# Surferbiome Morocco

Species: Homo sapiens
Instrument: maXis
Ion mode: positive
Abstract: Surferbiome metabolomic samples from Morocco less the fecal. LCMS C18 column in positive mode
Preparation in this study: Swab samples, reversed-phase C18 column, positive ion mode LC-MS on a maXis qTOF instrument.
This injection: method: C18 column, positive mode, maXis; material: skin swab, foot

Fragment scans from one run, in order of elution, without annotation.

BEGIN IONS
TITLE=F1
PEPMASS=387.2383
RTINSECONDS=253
387.238 999
385.295 393
385.228 285
369.262 455
277.221 409
261.146 289
245.159 305
233.119 281
157.110 305
149.063 293
140.117 278
125.100 424
97.104 648
83.091 324
END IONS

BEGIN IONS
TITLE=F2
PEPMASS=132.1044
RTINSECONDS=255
132.105 999
87.092 69
86.098 369
END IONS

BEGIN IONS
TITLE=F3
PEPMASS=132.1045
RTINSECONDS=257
132.105 999
117.046 127
114.097 211
100.016 161
87.102 180
86.099 856
END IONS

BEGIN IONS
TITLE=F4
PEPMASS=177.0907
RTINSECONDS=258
163.067 617
159.105 777
149.102 851
145.033 728
141.086 826
139.114 493
131.002 728
122.106 530
121.067 592
119.051 999
97.123 407
END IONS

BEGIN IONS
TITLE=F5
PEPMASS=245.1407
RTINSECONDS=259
245.144 999
233.089 313
228.159 294
227.145 397
202.100 299
202.041 294
190.124 420
189.118 448
188.095 336
181.082 318
171.109 318
154.082 327
153.092 318
125.098 322
END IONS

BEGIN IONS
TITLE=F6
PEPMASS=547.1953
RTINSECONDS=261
545.375 164
545.273 73
544.370 149
544.249 62
531.629 60
520.981 68
486.285 59
339.119 136
338.109 236
337.109 999
246.159 58
233.079 85
209.121 59
97.068 62
END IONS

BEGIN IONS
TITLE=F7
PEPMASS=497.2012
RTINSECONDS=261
497.202 999
495.282 240
495.271 269
495.213 223
495.163 261
479.305 237
438.188 460
437.183 295
435.176 225
377.164 273
262.117 240
261.114 343
175.112 283
165.099 298
END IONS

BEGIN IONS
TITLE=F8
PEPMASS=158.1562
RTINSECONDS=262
158.157 999
146.962 59
141.095 305
141.056 85
116.979 79
102.092 90
97.068 93
END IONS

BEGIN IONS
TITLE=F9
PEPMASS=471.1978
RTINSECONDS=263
471.194 515
452.304 148
419.295 156
417.272 182
355.174 144
263.085 160
261.113 999
233.082 274
227.064 245
225.118 209
217.065 158
210.050 178
175.116 197
83.048 205
END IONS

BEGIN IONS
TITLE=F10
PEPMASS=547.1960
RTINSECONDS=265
545.282 56
544.360 55
493.310 64
365.139 55
338.110 131
337.198 49
337.108 999
335.182 44
243.162 43
233.081 203
213.117 57
191.145 52
173.086 49
171.117 56
END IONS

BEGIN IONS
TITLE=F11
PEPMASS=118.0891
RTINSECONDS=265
118.089 999
111.965 215
END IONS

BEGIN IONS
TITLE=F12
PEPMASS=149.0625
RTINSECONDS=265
149.062 999
144.117 16
137.865 22
131.134 22
124.007 19
122.022 24
116.001 18
107.087 25
107.052 26
105.129 8
105.035 170
END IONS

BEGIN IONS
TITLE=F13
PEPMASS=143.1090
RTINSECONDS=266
143.111 999
126.103 159
125.099 282
120.883 162
115.084 120
107.093 147
101.096 142
97.105 108
END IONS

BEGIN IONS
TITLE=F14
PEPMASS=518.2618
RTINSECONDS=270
501.315 355
453.303 344
441.215 687
381.191 549
321.171 450
261.153 537
201.129 999
187.111 399
171.106 332
157.105 422
137.101 320
117.076 498
109.068 399
99.045 395
END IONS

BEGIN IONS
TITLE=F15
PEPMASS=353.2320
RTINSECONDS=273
353.233 999
351.219 460
317.211 150
295.225 183
272.137 148
241.089 154
220.174 152
201.101 174
193.084 141
174.136 143
156.137 143
141.070 145
135.125 172
133.111 194
END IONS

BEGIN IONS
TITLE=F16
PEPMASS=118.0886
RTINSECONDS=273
118.089 999
98.989 140
END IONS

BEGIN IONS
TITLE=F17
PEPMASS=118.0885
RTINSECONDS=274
118.090 999
109.984 24
END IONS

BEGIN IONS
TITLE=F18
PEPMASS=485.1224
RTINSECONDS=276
485.122 999
470.256 125
469.241 220
451.280 91
429.282 89
350.160 95
261.107 99
245.136 196
233.151 84
227.133 182
219.117 84
179.110 109
149.102 95
125.099 114
END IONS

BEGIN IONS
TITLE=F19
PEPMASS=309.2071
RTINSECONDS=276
309.205 999
307.189 473
291.202 307
275.209 514
249.102 271
247.147 311
243.062 332
227.190 275
159.117 271
151.165 275
139.113 267
133.113 320
109.112 311
107.089 344
END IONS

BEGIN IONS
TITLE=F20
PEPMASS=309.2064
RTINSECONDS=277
309.205 999
307.192 428
306.091 401
293.213 538
291.197 884
288.149 406
273.184 373
255.172 368
223.133 489
201.088 390
194.110 362
181.090 362
175.161 368
105.070 384
END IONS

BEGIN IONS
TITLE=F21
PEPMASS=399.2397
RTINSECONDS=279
399.236 496
390.726 442
384.086 516
383.244 731
369.135 436
363.245 483
350.212 483
344.219 449
227.130 724
206.116 449
204.083 523
175.113 603
157.084 999
113.069 496
END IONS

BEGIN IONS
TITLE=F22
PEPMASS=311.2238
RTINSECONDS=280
295.230 460
295.203 350
294.212 544
293.209 999
291.197 500
275.203 864
217.068 345
212.205 350
181.109 385
165.092 480
141.092 380
135.097 365
99.092 370
95.086 595
END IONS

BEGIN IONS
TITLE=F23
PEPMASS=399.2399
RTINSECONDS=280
399.238 999
366.242 664
343.099 467
337.124 467
227.135 532
211.135 506
211.100 572
198.091 526
155.108 519
143.109 467
109.103 500
107.091 993
99.047 703
97.102 710
END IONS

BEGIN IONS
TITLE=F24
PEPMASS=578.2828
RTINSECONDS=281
576.331 197
575.329 228
502.234 189
367.208 197
367.152 218
366.137 456
365.138 372
337.107 999
267.163 247
265.145 179
261.152 183
261.109 510
202.132 267
201.129 407
END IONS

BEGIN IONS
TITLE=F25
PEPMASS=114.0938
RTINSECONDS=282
114.094 999
106.138 182
91.012 48
END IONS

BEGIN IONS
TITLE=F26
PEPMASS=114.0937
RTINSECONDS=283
114.093 999
100.899 236
END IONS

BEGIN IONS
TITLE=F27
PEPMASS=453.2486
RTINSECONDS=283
453.246 999
451.273 425
451.231 335
451.192 182
267.164 180
233.080 280
203.140 165
189.100 163
162.137 170
145.107 206
133.104 153
129.078 153
97.033 163
81.049 159
END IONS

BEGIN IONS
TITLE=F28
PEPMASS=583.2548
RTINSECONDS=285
581.383 64
581.343 74
523.217 50
463.197 64
409.186 49
365.139 47
339.113 54
338.110 274
337.199 59
337.107 999
335.219 48
270.144 49
269.139 78
183.114 44
END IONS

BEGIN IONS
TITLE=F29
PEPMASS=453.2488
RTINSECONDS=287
453.248 999
451.269 176
432.733 90
371.219 100
352.153 102
295.236 91
277.105 94
269.134 91
233.081 157
229.142 135
222.125 110
187.077 132
167.117 94
101.064 107
END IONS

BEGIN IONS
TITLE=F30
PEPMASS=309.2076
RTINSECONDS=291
309.204 999
293.216 507
291.202 694
275.169 674
256.176 418
243.059 359
237.118 330
233.152 453
168.057 320
147.116 423
145.111 374
109.107 320
105.050 340
86.078 350
END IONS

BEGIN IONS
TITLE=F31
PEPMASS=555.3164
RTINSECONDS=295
555.314 999
553.329 277
553.274 252
552.313 213
535.329 329
521.302 240
395.202 190
337.108 200
331.189 185
311.218 240
289.178 183
245.125 193
227.135 195
123.123 183
END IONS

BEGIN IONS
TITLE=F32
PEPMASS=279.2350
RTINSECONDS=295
279.235 999
269.142 167
234.134 174
233.230 176
233.136 375
218.111 163
204.090 176
190.077 157
135.086 150
117.088 140
117.071 286
109.101 191
95.089 176
77.095 144
END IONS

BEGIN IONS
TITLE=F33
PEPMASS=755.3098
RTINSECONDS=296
755.310 999
697.289 67
696.289 173
695.289 116
635.266 195
575.245 138
455.205 84
395.189 67
337.109 72
313.178 66
293.175 91
253.162 121
251.149 83
211.153 88
END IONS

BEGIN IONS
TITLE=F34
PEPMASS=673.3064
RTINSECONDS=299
671.330 547
671.296 642
670.510 720
670.271 675
613.286 558
373.205 636
331.194 547
313.179 820
253.169 999
241.130 653
163.078 926
149.060 977
117.072 592
95.090 547
END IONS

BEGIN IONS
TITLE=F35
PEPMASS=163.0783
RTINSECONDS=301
163.079 999
160.058 126
145.018 205
140.989 153
123.050 101
118.048 214
112.072 129
109.106 112
106.054 104
105.038 235
100.078 129
END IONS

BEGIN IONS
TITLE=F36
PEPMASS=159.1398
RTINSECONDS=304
142.103 487
141.093 817
135.021 380
129.940 504
123.114 338
117.119 404
117.089 413
106.994 504
103.081 999
101.065 454
97.937 347
97.066 396
95.086 594
89.066 561
END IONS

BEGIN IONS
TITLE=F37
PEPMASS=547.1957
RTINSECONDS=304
545.343 117
529.337 119
527.333 94
511.330 101
387.240 374
369.228 111
359.247 157
338.109 183
337.106 999
245.137 121
233.080 97
227.131 162
153.092 92
125.100 96
END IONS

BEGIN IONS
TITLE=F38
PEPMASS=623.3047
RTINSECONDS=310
623.303 999
621.414 386
621.318 158
491.259 166
465.249 168
437.220 170
435.207 294
339.156 204
337.109 611
307.152 170
235.154 168
227.127 206
209.079 192
163.111 198
END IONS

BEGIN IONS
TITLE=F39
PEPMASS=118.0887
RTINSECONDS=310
118.089 999
97.708 72
END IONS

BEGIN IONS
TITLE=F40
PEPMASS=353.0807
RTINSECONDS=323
353.080 999
335.228 155
319.232 187
295.247 136
290.251 145
283.023 132
279.233 130
239.090 153
223.119 228
208.213 138
182.156 143
149.068 143
141.095 128
111.087 153
END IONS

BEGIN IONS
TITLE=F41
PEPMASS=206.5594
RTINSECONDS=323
198.021 363
197.009 583
195.111 318
195.049 515
194.861 379
186.064 310
180.043 401
179.006 431
173.086 340
161.124 477
147.123 553
113.967 310
106.060 515
105.036 999
END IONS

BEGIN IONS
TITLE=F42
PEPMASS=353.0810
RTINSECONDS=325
353.080 999
351.217 302
336.259 261
333.215 164
291.194 146
253.308 161
215.171 172
181.117 172
181.052 159
113.065 154
105.033 149
103.077 261
101.064 182
99.080 149
END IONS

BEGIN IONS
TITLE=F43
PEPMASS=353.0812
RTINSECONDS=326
353.082 999
351.222 108
301.038 93
213.164 92
209.118 98
189.127 100
159.122 103
156.194 108
151.118 101
149.060 149
147.118 98
135.171 109
121.102 116
95.088 92
END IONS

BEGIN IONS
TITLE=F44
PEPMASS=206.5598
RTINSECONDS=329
204.058 104
204.004 160
197.014 407
196.814 51
195.052 358
179.001 194
165.112 140
161.996 98
160.994 347
147.956 90
106.046 111
105.036 999
100.992 106
99.046 74
END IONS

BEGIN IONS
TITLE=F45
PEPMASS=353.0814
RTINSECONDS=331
353.079 999
333.201 178
331.196 248
313.184 273
297.218 173
217.091 178
207.136 189
183.166 181
176.157 203
141.133 173
109.106 194
105.068 186
95.052 189
92.064 186
END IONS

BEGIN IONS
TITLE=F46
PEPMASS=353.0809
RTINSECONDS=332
353.079 999
351.269 174
351.216 137
336.183 154
333.651 139
332.124 144
331.193 266
322.162 285
319.263 141
261.222 225
257.744 148
211.114 152
149.026 161
95.090 129
END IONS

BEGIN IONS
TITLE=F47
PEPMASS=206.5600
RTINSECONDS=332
204.064 298
197.017 414
195.055 770
195.011 236
191.125 233
189.111 240
160.996 356
145.097 209
138.040 229
125.996 215
109.101 246
106.039 414
105.036 999
91.061 263
END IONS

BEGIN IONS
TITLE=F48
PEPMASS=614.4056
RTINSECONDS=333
581.342 87
559.958 70
387.244 119
334.098 57
301.297 69
300.292 360
283.287 254
282.281 999
254.287 57
252.275 112
252.174 68
243.034 57
227.128 184
125.100 78
END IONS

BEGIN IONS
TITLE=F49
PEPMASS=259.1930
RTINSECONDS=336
227.059 143
218.103 169
167.072 123
161.134 123
148.072 139
147.068 478
143.069 119
130.064 143
129.058 999
113.138 136
112.047 119
111.047 266
101.062 154
81.072 123
END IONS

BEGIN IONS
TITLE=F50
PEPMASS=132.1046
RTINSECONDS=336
132.105 962
113.074 30
87.097 134
86.098 999
85.940 77
END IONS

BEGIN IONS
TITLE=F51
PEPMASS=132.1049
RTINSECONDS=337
132.104 999
98.024 112
87.109 108
86.117 67
86.099 430
END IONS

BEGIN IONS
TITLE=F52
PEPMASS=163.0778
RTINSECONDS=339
163.079 999
121.976 140
105.125 74
105.039 483
END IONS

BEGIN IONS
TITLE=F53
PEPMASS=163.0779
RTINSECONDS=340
163.081 999
152.031 180
139.983 157
132.882 129
122.977 126
121.074 203
119.085 206
106.040 177
105.035 627
91.054 103
END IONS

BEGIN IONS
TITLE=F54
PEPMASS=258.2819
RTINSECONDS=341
258.283 999
243.128 63
240.269 83
240.207 68
239.205 122
222.194 71
221.238 68
161.103 78
131.985 71
129.057 65
121.104 58
111.054 65
97.102 60
85.890 58
END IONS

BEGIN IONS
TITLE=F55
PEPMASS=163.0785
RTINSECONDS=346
163.078 999
160.116 87
122.104 66
119.050 108
108.091 24
106.043 138
105.072 96
105.035 229
END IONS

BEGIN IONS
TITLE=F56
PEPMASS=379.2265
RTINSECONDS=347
379.227 510
377.325 150
323.158 158
310.166 142
287.215 172
249.094 342
239.099 148
193.026 263
176.019 225
175.053 142
175.018 999
169.100 138
125.096 150
97.101 138
END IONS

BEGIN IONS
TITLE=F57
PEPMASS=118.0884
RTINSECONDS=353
118.088 999
96.384 212
END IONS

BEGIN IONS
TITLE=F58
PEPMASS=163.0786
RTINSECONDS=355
163.079 999
106.039 49
105.036 712
91.056 26
END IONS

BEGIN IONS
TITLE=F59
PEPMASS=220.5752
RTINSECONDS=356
219.037 141
210.070 218
209.064 420
203.133 220
199.071 146
198.012 146
189.042 154
179.006 135
178.983 189
163.073 210
163.042 135
160.990 159
105.036 999
103.932 173
END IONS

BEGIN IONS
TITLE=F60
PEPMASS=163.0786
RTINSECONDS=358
163.078 999
131.061 18
119.087 19
113.967 14
106.040 53
105.064 25
105.036 626
98.914 26
96.083 21
96.015 23
END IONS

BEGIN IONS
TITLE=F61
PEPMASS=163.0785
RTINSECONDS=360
163.078 999
138.969 47
132.927 28
126.047 16
123.083 35
121.948 47
119.052 42
106.040 127
105.133 16
105.096 14
105.036 356
98.030 30
95.009 32
END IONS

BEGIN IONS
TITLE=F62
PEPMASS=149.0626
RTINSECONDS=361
149.063 999
133.060 41
132.833 30
130.010 52
120.960 49
112.987 14
106.042 46
105.037 409
93.070 44
84.054 47
END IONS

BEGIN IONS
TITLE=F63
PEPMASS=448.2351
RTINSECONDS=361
446.312 152
429.332 141
427.768 133
419.180 315
401.170 296
298.168 126
296.085 208
272.210 136
164.079 162
163.079 999
150.064 265
149.061 446
133.085 145
132.107 176
END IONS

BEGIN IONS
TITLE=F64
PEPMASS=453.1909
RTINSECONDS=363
453.189 999
451.292 161
437.356 215
435.325 202
348.117 109
242.279 108
168.109 118
167.146 109
163.077 125
146.107 122
133.088 134
124.082 113
111.083 116
105.068 168
END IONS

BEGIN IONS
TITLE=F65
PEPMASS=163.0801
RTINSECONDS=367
163.079 999
106.040 45
105.037 740
END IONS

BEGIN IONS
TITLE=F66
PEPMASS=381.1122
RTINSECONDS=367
381.111 999
361.283 91
345.330 83
323.261 93
259.252 87
241.123 90
208.167 77
197.814 81
195.130 93
171.127 91
133.088 81
102.074 123
98.107 91
91.069 101
END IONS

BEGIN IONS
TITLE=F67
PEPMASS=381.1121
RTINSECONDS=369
381.114 999
365.275 65
329.210 58
288.257 69
277.164 66
237.173 69
219.865 71
218.790 71
213.074 60
191.098 60
189.171 59
162.978 86
129.096 59
87.047 80
END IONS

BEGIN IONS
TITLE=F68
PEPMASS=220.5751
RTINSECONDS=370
215.027 129
212.075 128
209.064 119
200.059 260
196.954 135
179.005 253
177.020 117
175.045 133
163.080 260
161.998 117
160.995 223
157.055 124
119.091 133
105.037 999
END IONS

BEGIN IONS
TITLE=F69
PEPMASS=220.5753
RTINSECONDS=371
218.069 202
215.026 226
209.068 170
200.986 173
197.014 132
195.959 193
179.003 246
163.079 375
160.993 313
152.988 152
106.039 193
105.035 999
95.086 144
81.072 161
END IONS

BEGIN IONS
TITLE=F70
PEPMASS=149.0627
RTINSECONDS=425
149.063 999
133.102 52
131.930 41
131.050 28
123.112 77
107.089 72
106.126 61
106.040 41
105.035 136
91.056 65
END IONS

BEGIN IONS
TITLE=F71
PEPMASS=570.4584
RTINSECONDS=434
570.458 999
568.922 122
568.452 291
554.439 214
553.434 612
449.810 111
429.254 112
411.365 421
371.232 172
309.201 159
221.140 166
177.113 247
134.093 121
89.063 187
END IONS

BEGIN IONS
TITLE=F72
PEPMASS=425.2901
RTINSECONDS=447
425.289 999
423.366 30
405.336 35
333.107 26
329.182 24
318.195 24
199.008 33
180.993 50
177.116 25
171.102 24
157.100 38
152.996 33
141.020 25
127.113 24
END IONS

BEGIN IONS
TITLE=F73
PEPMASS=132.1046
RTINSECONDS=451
132.104 999
114.069 41
87.101 117
86.098 714
END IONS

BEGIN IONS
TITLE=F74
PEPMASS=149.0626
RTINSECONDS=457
149.064 999
126.968 52
105.036 165
91.063 23
END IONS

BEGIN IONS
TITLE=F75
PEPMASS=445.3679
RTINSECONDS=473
445.363 680
443.339 948
429.362 353
427.360 999
409.346 536
343.171 370
315.226 395
245.152 413
215.148 357
179.068 425
171.108 344
157.103 489
109.106 413
95.052 549
END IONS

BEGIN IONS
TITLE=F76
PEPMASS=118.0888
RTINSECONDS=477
118.089 999
99.056 155
END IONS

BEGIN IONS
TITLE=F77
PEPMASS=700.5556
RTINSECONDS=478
700.555 999
698.536 212
698.437 184
684.481 139
427.226 166
384.316 145
349.180 148
337.108 357
311.293 243
227.126 173
177.113 187
134.091 223
133.089 261
117.093 222
END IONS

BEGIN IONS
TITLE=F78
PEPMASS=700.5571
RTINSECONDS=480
700.554 669
698.531 693
697.450 342
511.363 387
353.217 322
349.181 314
337.101 524
311.298 999
279.728 298
177.118 367
175.141 391
163.084 322
133.092 512
89.062 302
END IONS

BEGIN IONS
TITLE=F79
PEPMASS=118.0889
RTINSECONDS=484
118.088 999
112.603 162
106.380 90
END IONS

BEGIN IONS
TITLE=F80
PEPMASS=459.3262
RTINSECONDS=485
459.326 999
457.385 32
457.342 42
457.302 37
443.341 39
425.345 42
415.362 39
153.097 34
149.143 38
133.106 32
132.106 32
107.091 36
97.119 30
81.097 36
END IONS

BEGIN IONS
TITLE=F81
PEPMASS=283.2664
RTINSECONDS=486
267.023 503
266.265 574
265.256 535
244.188 527
242.288 551
183.147 582
177.171 519
171.136 716
167.141 755
138.141 566
136.123 535
126.138 574
119.089 606
95.086 999
END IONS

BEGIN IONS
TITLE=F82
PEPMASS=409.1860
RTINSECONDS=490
315.302 133
295.733 147
236.158 135
208.210 127
205.091 168
204.096 255
173.124 388
172.116 999
171.081 129
161.138 133
125.096 150
116.055 291
109.104 143
101.066 158
END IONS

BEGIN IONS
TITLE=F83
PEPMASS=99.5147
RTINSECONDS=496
99.516 999
97.011 352
END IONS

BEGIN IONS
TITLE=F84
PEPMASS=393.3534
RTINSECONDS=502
393.356 999
391.304 486
377.388 479
377.331 479
337.113 698
252.186 459
228.210 465
153.129 459
149.026 459
109.105 671
105.070 465
97.105 452
93.956 493
83.089 841
END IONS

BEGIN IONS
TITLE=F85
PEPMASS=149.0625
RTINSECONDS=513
149.063 999
124.963 108
117.083 53
117.065 145
116.977 177
116.114 140
105.035 250
END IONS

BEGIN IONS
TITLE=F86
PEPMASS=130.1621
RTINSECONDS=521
130.162 999
124.971 25
116.975 25
113.006 24
111.121 34
111.031 33
96.062 25
88.929 35
88.093 29
86.098 73
86.008 27
84.049 33
78.933 21
75.920 23
END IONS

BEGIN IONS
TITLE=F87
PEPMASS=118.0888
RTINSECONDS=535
118.090 999
114.180 117
106.520 114
104.687 97
END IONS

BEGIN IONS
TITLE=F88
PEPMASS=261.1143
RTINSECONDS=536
261.115 999
239.893 127
232.200 47
232.167 151
231.108 118
224.958 17
198.094 151
193.073 124
189.157 69
167.087 149
END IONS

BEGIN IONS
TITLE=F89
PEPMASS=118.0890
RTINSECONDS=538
118.088 999
93.598 79
87.209 201
END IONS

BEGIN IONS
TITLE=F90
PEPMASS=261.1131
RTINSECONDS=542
261.117 999
235.090 117
226.206 117
225.158 122
218.144 140
200.105 83
133.063 108
131.089 97
116.059 129
106.036 115
END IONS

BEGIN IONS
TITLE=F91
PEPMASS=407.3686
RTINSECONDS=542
407.371 999
405.174 253
391.076 279
347.324 293
337.112 337
218.200 264
217.194 460
203.182 550
191.181 311
172.122 253
159.137 253
147.113 246
121.101 275
107.087 398
END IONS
